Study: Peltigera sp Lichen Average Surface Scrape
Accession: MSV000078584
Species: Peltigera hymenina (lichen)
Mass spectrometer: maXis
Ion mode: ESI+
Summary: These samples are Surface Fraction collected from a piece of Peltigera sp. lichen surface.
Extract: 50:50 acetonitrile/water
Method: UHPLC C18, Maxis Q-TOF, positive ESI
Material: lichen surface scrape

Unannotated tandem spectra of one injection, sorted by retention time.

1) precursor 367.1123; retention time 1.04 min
{"peaks": [[111.0418,40],[129.0577,21],[130.0623,19],[147.0658,53],[152.0385,32],[158.1438,20],[159.0330,20],[165.0775,23],[167.0320,100],[168.0360,20],[183.0836,68],[184.0862,20],[185.0933,23],[232.0622,26],[267.2596,24],[273.0597,23],[273.2932,20],[275.0925,20],[297.9160,21],[351.7568,23],[352.2460,20],[364.8824,21]]}

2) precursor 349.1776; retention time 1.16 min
{"peaks": [[85.0945,6],[124.9250,8],[136.0600,19],[145.0190,9],[146.9911,7],[172.0756,7],[186.9935,7],[193.0430,9],[233.1214,8],[234.1649,9],[248.0397,7],[252.1030,8],[257.8906,6],[258.1208,8],[279.9666,8],[320.2293,7],[320.8244,8],[332.2794,7],[338.6735,8],[346.9570,7],[347.1992,10],[349.1794,100]]}

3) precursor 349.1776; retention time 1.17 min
{"peaks": [[136.0632,11],[191.9467,7],[196.9870,8],[197.0736,6],[204.7668,9],[213.1218,7],[217.0911,7],[222.9035,8],[227.0113,7],[230.8963,7],[237.1897,7],[253.0739,6],[271.1226,7],[273.1550,6],[276.0144,6],[287.1489,8],[293.1156,7],[295.1705,8],[312.2166,6],[313.9916,7],[331.0942,6],[349.1822,100]]}

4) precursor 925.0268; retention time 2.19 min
{"peaks": [[154.0224,3],[174.0572,3],[234.9293,4],[299.8314,3],[321.9224,3],[429.2646,3],[453.9348,3],[566.9432,3],[677.9788,4],[718.2099,4],[719.6027,3],[735.7092,3],[759.0951,3],[760.5215,3],[789.9933,3],[827.4012,3],[869.6281,3],[921.0483,3],[921.2296,3],[922.0129,100],[922.2522,3],[923.0069,27]]}

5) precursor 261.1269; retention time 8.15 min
{"peaks": [[134.1202,45],[153.0611,55],[180.9520,40],[190.9911,42],[195.1393,52],[197.0345,42],[198.9276,60],[214.1277,44],[215.1453,39],[216.2503,61],[216.9386,46],[241.1514,62],[241.9556,45],[259.1508,100]]}

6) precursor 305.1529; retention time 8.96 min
{"peaks": [[76.0351,7],[115.9768,6],[148.0568,6],[164.8603,8],[210.0517,6],[214.0455,6],[216.9468,6],[229.0454,6],[233.0540,8],[235.9066,6],[243.9093,6],[255.8739,8],[263.8919,6],[268.9337,6],[270.9579,6],[273.9014,6],[282.2250,7],[286.9361,6],[287.0064,6],[305.1546,100]]}

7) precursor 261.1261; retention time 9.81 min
{"peaks": [[107.0907,5],[147.1142,5],[157.9229,5],[162.9040,5],[175.9324,5],[180.0135,6],[223.0820,5],[234.9484,5],[236.9141,7],[243.1987,7],[252.0083,5],[259.1003,6],[261.1293,100]]}

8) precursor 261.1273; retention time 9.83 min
{"peaks": [[113.1500,5],[124.1518,8],[129.9871,5],[137.0795,7],[140.1775,8],[178.0291,6],[194.0422,5],[202.1573,5],[210.8661,6],[212.9231,5],[215.9133,5],[235.0669,5],[236.9473,5],[242.9158,5],[258.0116,5],[261.1292,100]]}

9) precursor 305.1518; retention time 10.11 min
{"peaks": [[151.0043,6],[155.0024,6],[169.1041,6],[172.8936,7],[181.1549,7],[188.1326,6],[190.8697,7],[208.9428,6],[210.9789,10],[218.2359,6],[247.9053,6],[257.0375,8],[260.1838,6],[263.8974,7],[265.9947,6],[283.9365,6],[285.2090,6],[287.1956,6],[299.7251,6],[303.1166,11],[303.1461,9],[305.1554,100]]}

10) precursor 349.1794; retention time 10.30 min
{"peaks": [[95.0433,6],[180.1546,6],[223.8462,7],[265.8616,9],[299.0741,5],[306.0674,7],[306.8932,7],[322.2050,8],[326.8770,6],[332.2570,6],[343.2927,6],[343.7760,7],[347.1250,5],[347.2276,43],[349.1819,100]]}

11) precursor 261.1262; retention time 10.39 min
{"peaks": [[90.9534,100],[132.1222,78],[134.9442,63],[155.0297,64],[158.9599,59],[173.1109,78],[174.0077,88],[174.2178,63],[177.1275,78],[191.0184,88],[199.2054,59],[204.9688,64],[222.9153,76],[241.1387,76],[259.1135,69],[259.1417,71]]}

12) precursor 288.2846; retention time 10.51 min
{"peaks": [[65.0619,67],[72.0841,71],[106.0840,71],[113.0572,57],[128.9592,54],[140.0577,54],[143.0794,54],[145.8256,83],[148.0887,61],[208.1471,61],[211.9837,52],[216.0426,84],[219.1754,62],[225.8882,57],[229.8360,64],[242.2809,58],[253.2327,61],[263.8669,54],[268.9215,57],[284.1216,87],[284.8098,100],[286.2762,57]]}

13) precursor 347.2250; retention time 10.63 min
{"peaks": [[137.0682,5],[158.9551,4],[163.0107,5],[189.9966,5],[192.9324,5],[204.8693,4],[205.1371,5],[223.2336,7],[244.9431,4],[252.8083,7],[254.1487,4],[284.3429,4],[285.1523,6],[295.6939,5],[299.9048,4],[306.2073,4],[327.1404,4],[328.1419,6],[331.2151,5],[345.1781,4],[347.2289,100]]}

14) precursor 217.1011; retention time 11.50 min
{"peaks": [[86.9702,5],[119.0777,5],[135.8475,7],[147.9700,6],[149.9693,5],[159.9504,7],[159.9705,5],[160.0435,6],[168.0036,7],[173.0928,6],[173.9370,6],[174.9002,8],[192.9739,6],[193.0790,7],[194.9225,5],[195.9548,6],[201.9540,7],[207.0516,7],[214.9089,6],[215.1191,12],[215.2504,7],[217.1035,100]]}

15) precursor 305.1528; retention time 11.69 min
{"peaks": [[104.0710,4],[111.8750,4],[122.0761,4],[125.1253,5],[161.1557,4],[162.8784,4],[169.0240,4],[205.8931,6],[207.1430,4],[216.7977,4],[232.9845,4],[236.9415,4],[241.8192,4],[246.8905,4],[248.9966,4],[249.8516,5],[249.8862,5],[256.2675,6],[261.8046,5],[263.9036,4],[294.1009,4],[305.1561,100]]}

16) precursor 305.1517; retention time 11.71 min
{"peaks": [[84.0401,4],[113.8646,4],[119.0883,3],[132.9607,3],[169.0859,3],[172.0858,5],[173.0165,4],[208.2327,5],[212.9202,4],[215.7613,4],[227.8873,3],[228.9160,4],[245.0080,3],[249.0119,4],[263.9011,4],[265.9005,3],[276.9537,4],[280.8093,4],[282.8723,4],[283.8693,3],[303.1702,3],[305.1563,100]]}

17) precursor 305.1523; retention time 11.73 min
{"peaks": [[53.9387,7],[128.8596,5],[155.1562,6],[159.8898,4],[172.8623,5],[174.9621,6],[180.0667,7],[190.8671,4],[203.9414,4],[204.7893,4],[218.7892,6],[219.0336,4],[221.1300,4],[222.9064,5],[227.8816,5],[256.2623,5],[260.2707,5],[262.8588,5],[263.8971,7],[285.2731,5],[303.0562,5],[305.1568,100]]}

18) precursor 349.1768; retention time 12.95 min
{"peaks": [[98.9717,59],[130.1553,70],[157.1085,74],[184.0683,61],[186.0882,74],[187.1024,66],[193.1121,70],[232.7933,74],[257.1049,64],[275.8622,79],[305.8138,70],[309.0698,87],[315.9660,66],[319.8306,69],[337.1953,66],[347.1589,67],[347.2258,100]]}

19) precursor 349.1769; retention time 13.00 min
{"peaks": [[196.9551,38],[231.1990,25],[249.1383,30],[251.0457,31],[253.9078,25],[255.8971,25],[260.8903,30],[261.3286,36],[281.8984,29],[281.9218,28],[284.8569,30],[292.1148,36],[307.9759,30],[308.8602,27],[308.9057,24],[318.0572,28],[329.8859,30],[330.0522,38],[342.2950,35],[346.1243,25],[346.3058,25],[347.2318,100]]}

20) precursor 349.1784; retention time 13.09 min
{"peaks": [[121.1039,8],[135.1154,6],[143.9066,6],[148.0717,6],[151.1414,6],[162.9598,6],[174.9938,6],[243.2110,6],[252.0745,7],[263.9474,8],[272.1031,6],[272.9850,16],[274.9782,9],[300.0908,7],[301.1813,6],[307.0889,6],[315.1174,6],[329.3001,6],[329.3398,7],[334.8129,8],[347.1824,7],[349.1811,100]]}

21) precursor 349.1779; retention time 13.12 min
{"peaks": [[147.1116,5],[165.1163,5],[175.0385,4],[184.8332,6],[227.8846,4],[236.8710,5],[272.1654,6],[272.9849,5],[278.3503,7],[278.9882,6],[279.0713,5],[283.8726,5],[289.0439,5],[295.8545,4],[303.0667,4],[313.0186,4],[314.8948,4],[323.8115,6],[347.0801,4],[349.1816,100]]}

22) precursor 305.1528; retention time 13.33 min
{"peaks": [[77.9475,2],[80.9007,2],[135.9611,2],[158.0854,2],[158.9549,2],[172.8544,3],[190.0238,2],[190.8726,2],[205.0827,3],[218.8510,2],[222.9688,3],[223.9090,3],[237.1437,2],[242.0173,2],[245.9157,2],[249.1789,14],[254.7675,3],[260.1936,2],[274.1193,2],[281.9093,3],[299.9872,3],[305.1559,100]]}

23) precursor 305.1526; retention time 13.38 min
{"peaks": [[108.0516,2],[135.0776,2],[135.1154,2],[145.8976,2],[148.0766,2],[149.0251,2],[155.1290,3],[156.9165,2],[172.8598,2],[178.9628,2],[179.1945,2],[181.9547,2],[249.1847,10],[251.0865,2],[263.1398,2],[264.1178,2],[270.0094,2],[271.1159,2],[296.2040,2],[299.7773,2],[302.3431,2],[305.1561,100]]}

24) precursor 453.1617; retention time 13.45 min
{"peaks": [[153.1248,9],[173.1056,8],[211.2102,8],[215.0135,7],[224.2425,8],[229.9622,8],[239.1592,14],[249.7884,9],[293.9743,7],[307.0606,8],[310.1620,8],[311.2636,15],[312.2666,7],[322.2515,7],[327.2693,7],[413.2646,7],[433.2372,7],[435.2986,7],[451.0607,8],[451.1241,7],[451.3271,8],[453.1652,100]]}

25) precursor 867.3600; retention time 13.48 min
{"peaks": [[336.0195,2],[336.7130,2],[361.1847,3],[364.7301,2],[372.6946,2],[376.1710,2],[413.0751,3],[437.1967,2],[438.2019,2],[452.2889,3],[453.1656,100],[454.1680,21],[455.1672,12],[456.1716,4],[552.8683,2],[670.6064,2],[864.5377,2]]}

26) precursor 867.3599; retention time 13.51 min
{"peaks": [[82.0613,2],[144.8439,3],[234.9389,2],[288.8238,3],[310.7548,2],[314.7393,3],[351.8868,2],[356.1860,2],[395.2104,2],[405.3124,2],[418.1833,2],[432.2852,2],[437.1897,2],[441.4287,2],[452.7407,2],[453.1659,100],[454.1709,21],[455.1666,10],[456.1714,3],[458.1734,2],[625.1898,2],[749.6505,2]]}

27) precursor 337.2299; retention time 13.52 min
{"peaks": [[76.9507,1],[114.8948,2],[119.0883,1],[122.0613,1],[158.9547,1],[165.9688,1],[187.0012,1],[189.2151,2],[224.7762,1],[231.1891,2],[233.0388,1],[236.0915,2],[239.1591,11],[240.1576,1],[241.0854,1],[245.0921,2],[257.1650,1],[271.1153,1],[272.2964,1],[299.0739,2],[313.2682,2],[337.2330,100]]}

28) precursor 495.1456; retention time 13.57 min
{"peaks": [[109.1009,8],[141.0888,6],[155.1264,8],[214.1071,6],[239.1648,6],[257.0889,7],[283.7490,6],[293.2005,7],[315.0856,7],[333.8230,7],[336.3150,6],[354.9665,6],[424.2044,7],[427.0500,6],[437.2004,7],[442.4416,6],[443.8913,7],[452.0679,6],[461.1742,6],[476.4024,6],[477.3977,6],[495.1518,100]]}

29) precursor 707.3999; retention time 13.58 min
{"peaks": [[437.1923,100],[438.1944,25],[439.1998,11]]}

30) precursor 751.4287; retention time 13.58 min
{"peaks": [[61.8922,5],[262.0914,4],[308.2480,5],[335.1115,4],[337.0271,5],[337.2321,100],[338.2394,27],[339.2250,5],[339.2579,8],[377.0684,5],[398.1559,6],[422.1531,5],[437.1885,25],[438.1957,12],[438.2774,5],[477.1282,5],[570.6948,5],[669.5037,4],[675.7858,4],[704.1886,5],[748.5057,4],[749.5300,3]]}

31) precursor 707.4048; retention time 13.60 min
{"peaks": [[176.9900,4],[190.1696,4],[217.2026,4],[224.9738,4],[265.0255,4],[293.2061,7],[298.6756,4],[337.2448,4],[382.2965,5],[388.9409,5],[437.1929,100],[438.1972,31],[438.2612,4],[438.3262,4],[439.1961,14],[440.2022,4],[492.4663,5],[554.0955,4],[572.1560,4],[635.1133,4],[680.9029,4],[689.7292,4]]}

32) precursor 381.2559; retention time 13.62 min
{"peaks": [[137.0938,6],[151.1073,4],[171.0598,15],[173.0805,11],[176.1014,4],[188.1903,5],[194.9753,4],[210.9648,5],[239.1650,7],[255.9606,4],[266.9569,7],[289.6908,6],[291.2342,5],[295.2458,7],[315.8773,4],[329.2534,5],[335.8810,5],[341.3344,6],[342.1696,5],[363.2303,5],[366.2942,5],[381.2614,100]]}

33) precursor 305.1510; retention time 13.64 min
{"peaks": [[109.0491,8],[136.0431,8],[138.0885,9],[138.8215,8],[150.0505,8],[151.0601,8],[152.0720,14],[162.9015,9],[166.9091,8],[171.8670,8],[217.0033,8],[218.1336,8],[220.0898,8],[221.0091,8],[237.2361,8],[238.0860,9],[239.0205,9],[246.0067,8],[264.1289,8],[295.0818,9],[303.1320,100],[303.1953,14]]}

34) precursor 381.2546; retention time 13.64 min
{"peaks": [[103.0181,37],[155.0845,38],[165.8386,46],[171.0611,100],[173.0734,37],[181.2092,59],[226.7716,38],[240.0371,39],[255.1971,51],[265.1294,41],[284.0311,42],[287.9051,44],[293.0851,36],[313.2163,39],[322.2988,40],[324.8479,44],[326.7771,43],[336.8647,39],[371.2057,49]]}

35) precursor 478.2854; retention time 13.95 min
{"peaks": [[107.0835,7],[125.1009,5],[167.0659,6],[175.1493,5],[177.0589,7],[181.8098,5],[220.1753,5],[224.8872,5],[259.0491,5],[306.2818,5],[322.3522,5],[335.2633,5],[336.2532,5],[337.2733,100],[338.2762,33],[339.2742,8],[415.2545,6],[421.3669,5],[443.3090,6],[458.2665,8],[461.4243,10],[478.2905,7]]}

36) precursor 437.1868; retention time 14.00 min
{"peaks": [[147.0394,5],[149.0227,5],[173.0955,4],[197.2245,4],[226.9754,6],[233.9001,4],[235.0918,5],[243.9722,5],[291.8018,4],[303.1246,5],[331.7777,4],[347.8073,5],[383.3012,6],[388.3680,4],[389.2706,4],[393.2666,4],[395.3653,4],[400.9531,4],[420.3602,5],[421.3568,7],[421.4096,6],[437.1928,100]]}

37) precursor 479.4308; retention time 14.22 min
{"peaks": [[117.0688,52],[187.1517,56],[225.1502,64],[294.1392,55],[314.7684,62],[327.8252,56],[337.2702,86],[339.9977,68],[368.8628,55],[377.1156,56],[383.2550,74],[388.8040,55],[406.3640,55],[421.3640,100],[422.2972,59],[438.4743,71],[446.2899,67],[460.2857,56],[461.1576,53],[461.4234,92],[477.2684,53],[477.5119,55]]}

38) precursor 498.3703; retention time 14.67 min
{"peaks": [[117.9983,6],[184.0718,9],[203.1347,6],[215.7730,5],[225.1374,5],[226.9478,9],[236.1482,45],[237.1369,6],[237.1551,11],[302.8411,7],[303.9053,7],[313.2735,5],[321.1661,5],[326.2726,5],[360.8806,7],[377.2572,5],[432.7773,6],[478.4326,6],[480.3586,10],[481.3669,10],[495.3293,6],[498.3755,100]]}

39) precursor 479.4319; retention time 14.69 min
{"peaks": [[165.0907,9],[285.9122,7],[295.9881,9],[298.0634,8],[314.6865,10],[321.3282,13],[322.3220,15],[339.2918,31],[371.2127,8],[397.8184,8],[401.3793,8],[417.2520,10],[454.9968,8],[461.4283,33],[462.4240,14],[463.4259,13],[464.4363,13],[476.2719,10],[476.3008,11],[476.8059,8],[477.4218,12],[479.4390,100]]}

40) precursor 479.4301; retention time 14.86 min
{"peaks": [[166.0871,5],[182.1480,5],[189.0786,4],[190.2189,4],[203.1039,5],[225.1319,6],[317.2268,5],[318.3728,5],[321.3270,7],[323.9227,5],[334.3542,5],[349.0703,4],[421.3587,6],[423.3590,5],[428.8289,4],[440.9902,5],[442.8479,4],[461.4246,11],[462.4243,6],[476.5460,4],[477.4140,7],[479.4364,100]]}

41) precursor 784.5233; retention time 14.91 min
{"peaks": [[157.1385,42],[184.0722,100],[185.1257,71],[199.1777,67],[227.1729,81],[261.1631,72],[298.2115,97],[332.1889,37],[337.1479,41],[341.2731,36],[368.2852,44],[374.2475,52],[407.7809,43],[411.2837,44],[445.2831,38],[446.2695,38],[504.2805,36],[559.3738,48],[594.1390,38],[696.4885,38],[765.2242,43],[782.5636,63]]}

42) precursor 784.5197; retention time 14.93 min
{"peaks": [[122.0564,34],[184.0731,83],[185.0742,48],[199.1760,42],[227.1717,100],[253.1863,31],[298.2095,93],[299.2089,53],[329.2244,41],[332.1936,32],[333.1762,32],[340.2636,65],[366.2773,57],[374.2498,34],[374.8881,31],[401.2480,32],[417.3132,30],[529.7166,29],[601.5262,32],[695.0552,29],[782.5571,44],[782.6010,35]]}

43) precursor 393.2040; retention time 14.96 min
{"peaks": [[121.0997,7],[179.1441,8],[184.8822,7],[185.9174,7],[211.9606,7],[224.0434,6],[224.0910,7],[240.0555,9],[269.1991,7],[284.1753,9],[285.8891,7],[295.2527,7],[305.2018,8],[324.0376,9],[329.1921,8],[333.6961,8],[349.1896,7],[351.8800,10],[355.2483,8],[367.8616,7],[381.0990,8],[393.2073,100]]}

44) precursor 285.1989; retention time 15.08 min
{"peaks": [[104.9523,7],[109.0969,6],[111.1102,7],[134.1041,5],[177.1120,6],[177.9659,5],[198.8604,5],[202.8603,6],[242.8824,6],[245.8475,7],[246.8503,6],[247.0911,7],[258.8891,6],[265.2396,6],[269.1796,5],[283.1061,6],[283.1800,8],[285.2025,100]]}

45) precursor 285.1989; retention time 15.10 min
{"peaks": [[103.0201,8],[127.9847,8],[133.0914,9],[140.0177,8],[149.1237,7],[157.9031,9],[159.1360,10],[177.1650,7],[200.2128,7],[203.0276,8],[210.9275,8],[224.2252,7],[227.1135,7],[232.8696,7],[237.8712,8],[249.0850,8],[251.2382,7],[261.8567,7],[261.9062,9],[282.7647,9],[283.2416,9],[285.2016,100]]}

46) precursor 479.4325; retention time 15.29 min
{"peaks": [[148.0791,4],[151.0413,8],[183.9605,4],[226.0229,4],[254.1425,5],[260.0881,4],[279.2213,4],[321.3267,13],[322.3270,7],[412.2709,5],[421.3572,8],[422.3654,5],[435.9477,4],[443.3008,4],[446.5250,5],[447.2192,4],[458.0167,5],[461.2554,5],[461.4273,14],[462.4334,9],[463.4236,7],[479.4379,100]]}

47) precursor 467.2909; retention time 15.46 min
{"peaks": [[134.0947,5],[152.1070,4],[162.0235,4],[213.1558,4],[218.0215,4],[223.0640,4],[224.0639,4],[300.8704,4],[304.0099,4],[315.2127,4],[341.2973,5],[365.1481,4],[393.2307,4],[414.8040,4],[424.7005,5],[448.2420,4],[464.7666,4],[465.2215,4],[465.2661,7],[465.3441,4],[465.4233,4],[467.2962,100]]}

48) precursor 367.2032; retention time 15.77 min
{"peaks": [[148.8088,6],[184.8928,7],[195.1003,7],[227.0532,7],[269.1465,7],[277.0834,7],[301.1364,11],[305.1110,6],[311.1236,6],[316.1854,6],[321.1331,8],[323.1422,6],[325.1094,6],[327.2128,6],[329.1773,6],[330.8767,7],[334.3124,6],[335.6839,8],[337.1953,7],[365.1419,10],[365.2624,9],[367.2071,100]]}

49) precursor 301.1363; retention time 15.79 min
{"peaks": [[52.9074,2],[65.0764,3],[124.8873,3],[135.1276,2],[149.0251,2],[150.8334,2],[161.9537,3],[167.0325,2],[178.9709,2],[189.0431,2],[203.1466,2],[203.9019,2],[226.8824,2],[239.8150,2],[245.0740,2],[254.0726,2],[257.2519,2],[261.1773,2],[270.7982,2],[283.1757,2],[299.1642,2],[301.1399,100]]}

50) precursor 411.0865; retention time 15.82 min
{"peaks": [[103.9576,9],[149.1226,9],[151.0195,8],[156.0578,9],[203.1809,7],[205.1996,10],[278.1750,7],[286.2126,10],[299.2680,8],[301.3064,10],[311.2402,9],[315.1535,8],[326.0439,11],[343.2203,9],[391.1269,8],[391.3120,8],[393.3185,8],[396.0944,8],[396.3361,8],[408.2400,8],[409.2032,10],[411.0911,100]]}

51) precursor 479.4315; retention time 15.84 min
{"peaks": [[99.0610,7],[125.1064,6],[154.0576,8],[225.1388,22],[276.0146,6],[301.9836,6],[321.3239,13],[366.9995,7],[412.1013,9],[421.3546,21],[422.3537,13],[427.0096,6],[440.1631,6],[441.2892,6],[442.0363,6],[461.4258,43],[461.5121,7],[462.4176,28],[462.5003,6],[463.4279,7],[463.4559,8],[479.4374,100]]}

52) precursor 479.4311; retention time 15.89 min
{"peaks": [[48.9439,14],[165.0038,12],[167.1072,15],[173.0759,14],[176.8257,16],[225.1394,58],[294.1419,13],[321.3275,23],[339.1680,14],[401.1321,13],[414.2083,13],[421.3555,34],[422.3647,22],[422.7627,16],[431.2350,17],[459.1754,17],[461.4224,100],[462.1529,15],[462.4354,49],[463.4268,41],[476.9586,15],[477.3151,13]]}

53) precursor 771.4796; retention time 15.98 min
{"peaks": [[134.8589,7],[301.1422,4],[304.1873,4],[315.2768,6],[322.1487,4],[353.2703,5],[415.7943,4],[420.8706,4],[436.8832,5],[446.8531,4],[477.2027,4],[481.3028,4],[493.2816,14],[494.2790,5],[495.3416,4],[510.4856,5],[519.2910,4],[566.8850,5],[575.1594,4],[635.9514,5],[676.3715,6],[771.4852,100]]}

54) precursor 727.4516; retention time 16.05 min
{"peaks": [[127.1123,3],[133.0825,4],[191.1394,4],[230.1103,4],[247.1438,3],[266.1799,4],[297.2391,6],[353.8086,4],[410.3246,4],[459.3842,3],[556.6838,3],[571.1891,3],[587.7180,3],[594.7760,4],[601.8234,3],[628.7032,3],[647.5469,4],[685.4341,5],[685.6258,4],[702.4148,4],[720.7260,4],[727.4587,100]]}

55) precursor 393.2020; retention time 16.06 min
{"peaks": [[107.0895,66],[149.0346,71],[151.0508,73],[185.1201,73],[230.9988,95],[235.1312,86],[263.1318,93],[277.9618,100],[278.9416,70],[281.2733,61],[297.2351,76],[307.1166,80],[343.0829,73],[360.0316,80],[368.2696,100],[391.1297,85]]}

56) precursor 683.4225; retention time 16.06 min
{"peaks": [[158.9700,8],[173.0795,7],[216.9237,7],[226.9517,6],[366.4270,7],[391.1927,7],[397.2309,7],[403.2874,7],[409.4059,7],[415.0958,9],[454.3558,6],[466.6649,7],[553.2751,9],[556.0876,8],[609.4989,6],[630.8760,10],[662.6613,7],[667.5067,6],[680.0660,7],[681.4938,5],[683.4289,100]]}

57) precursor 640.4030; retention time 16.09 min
{"peaks": [[117.0642,31],[158.9575,34],[167.1430,34],[173.0744,31],[187.1023,25],[239.0049,29],[337.1295,33],[353.2512,30],[375.2195,26],[439.9834,40],[455.3154,26],[531.8257,31],[533.2128,30],[535.4856,26],[554.3153,26],[560.5605,31],[572.7747,26],[633.3735,41],[637.3821,26],[638.3322,36],[638.5182,28],[640.4067,100]]}

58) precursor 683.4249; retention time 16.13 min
{"peaks": [[155.0598,2],[171.0670,3],[216.0955,2],[230.1019,3],[231.1083,2],[243.1246,3],[287.1291,2],[329.1671,3],[410.8257,3],[415.2915,2],[419.2392,3],[435.2253,2],[501.7859,2],[541.6112,2],[597.3412,3],[598.3438,2],[608.7391,3],[613.7829,2],[625.4752,2],[642.0044,3],[659.2039,3],[683.4324,100]]}

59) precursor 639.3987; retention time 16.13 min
{"peaks": [[128.8328,63],[160.9590,77],[199.0992,84],[226.9456,63],[241.7300,66],[251.2825,71],[271.1413,60],[308.3111,59],[311.1242,66],[313.7416,57],[322.3347,57],[329.1707,59],[347.1806,88],[359.0853,63],[362.9198,62],[367.2857,66],[375.2047,74],[402.0703,66],[513.2825,57],[553.2991,82],[634.0511,66],[637.3983,100]]}

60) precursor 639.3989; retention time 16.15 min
{"peaks": [[51.0108,2],[167.0043,2],[184.1226,2],[218.1072,2],[273.1027,2],[274.1331,2],[287.1425,2],[297.2604,2],[321.2386,2],[361.3101,2],[379.7134,2],[476.9422,2],[478.7913,2],[483.4276,2],[501.9910,2],[520.0731,2],[537.6765,2],[553.2795,2],[577.1903,2],[597.1418,2],[631.6377,2],[639.4077,100]]}

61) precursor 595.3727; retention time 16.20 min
{"peaks": [[143.0318,2],[155.0634,2],[165.0909,2],[171.0598,2],[199.0877,2],[227.1283,2],[287.1371,2],[301.1677,2],[326.0146,2],[377.8536,2],[425.7681,2],[439.1866,2],[446.8866,2],[447.8085,2],[451.8187,2],[465.2392,2],[527.9774,2],[532.7260,2],[534.8597,2],[575.1115,2],[592.3406,3],[595.3786,100]]}

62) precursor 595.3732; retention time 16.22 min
{"peaks": [[79.0249,1],[171.0641,2],[184.8846,1],[214.1188,1],[243.1223,2],[262.0999,1],[288.1783,1],[297.1638,1],[394.8190,1],[397.1888,1],[455.6637,1],[462.3456,1],[477.1717,1],[483.1160,1],[509.2737,3],[509.8332,1],[549.2799,2],[562.4611,1],[563.7032,1],[583.3309,1],[592.8974,1],[595.3811,100]]}

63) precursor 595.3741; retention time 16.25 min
{"peaks": [[88.9807,2],[199.0877,3],[200.1113,2],[216.0923,2],[243.1200,3],[259.1068,2],[306.1935,2],[370.6573,2],[391.9298,2],[416.9679,2],[431.8142,2],[445.8984,2],[466.1971,2],[469.2363,2],[470.2627,2],[483.3780,2],[509.2663,2],[511.2908,2],[529.0162,2],[569.2366,2],[574.5008,2],[595.3815,100]]}
